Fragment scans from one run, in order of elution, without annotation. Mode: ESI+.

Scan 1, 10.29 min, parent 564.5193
43.059 2
71.088 17
85.100 3
89.062 8
151.107 25
243.235 11
282.272 11
330.160 12
341.006 12
393.312 27
546.481 8
564.521 100

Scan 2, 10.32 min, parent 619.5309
107.086 15
111.040 5
139.149 3
147.062 12
151.110 3
281.049 16
336.257 9
396.372 31
542.428 11
542.451 65
583.492 12
601.510 60
601.543 18
602.448 6
619.538 100

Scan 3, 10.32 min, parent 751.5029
282.280 8
283.284 5
535.488 6
553.504 18
570.507 10
571.510 62
588.515 18
589.522 100
751.498 7

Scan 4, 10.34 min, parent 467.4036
80.052 3
95.086 4
109.106 4
388.360 4
467.398 100

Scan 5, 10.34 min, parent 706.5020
100.112 9
133.088 6
163.070 5
165.089 16
297.120 9
299.255 7
345.158 10
385.328 5
401.180 10
423.177 8
429.384 5
449.328 5
519.427 12
653.508 26
671.471 15
671.511 10
671.542 17
671.591 20
689.450 7
689.480 100
689.622 7

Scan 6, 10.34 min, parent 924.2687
223.059 5
267.003 13
281.052 21
297.084 10
341.019 22
355.071 100
371.101 66
429.088 68
445.118 47
503.106 10
519.140 11
754.560 17
889.218 20
889.254 13
924.265 51

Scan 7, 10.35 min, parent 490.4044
80.050 100
121.064 22
161.098 4
411.353 22
411.372 13

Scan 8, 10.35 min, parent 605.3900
116.968 14
134.978 5
177.127 9
178.131 6
195.036 100
207.102 6
263.165 18
264.167 6
605.393 9

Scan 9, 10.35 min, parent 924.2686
147.066 6
221.083 9
223.064 8
267.002 15
281.053 26
297.077 5
297.088 5
339.042 4
341.017 31
355.070 100
371.102 86
415.035 5
429.086 66
445.122 50
503.098 7
503.123 4
519.135 14
889.231 31
924.271 88

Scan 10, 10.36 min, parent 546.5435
57.036 6
71.089 5
75.046 11
89.063 7
93.056 21
95.088 7
97.101 10
121.064 9
125.136 16
136.116 14
247.205 12
265.247 5
301.269 11
303.289 24
511.510 100
529.363 25
529.385 20

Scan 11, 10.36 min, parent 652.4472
279.238 4
339.301 12
383.134 13
439.201 5
439.211 5
495.256 51
495.291 12
551.314 25
551.338 7
551.350 6
589.509 5
607.388 100
607.460 5
617.309 5
617.499 42
617.519 42
634.556 4
634.632 20
652.439 21

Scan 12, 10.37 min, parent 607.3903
327.075 13
383.137 21
439.198 42
495.264 100
551.326 66
572.520 4

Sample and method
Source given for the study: unidentified soil organisms
MS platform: TripleTOF 5600
Sample: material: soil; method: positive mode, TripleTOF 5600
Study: Nitrogen deposition soil samples
Accession: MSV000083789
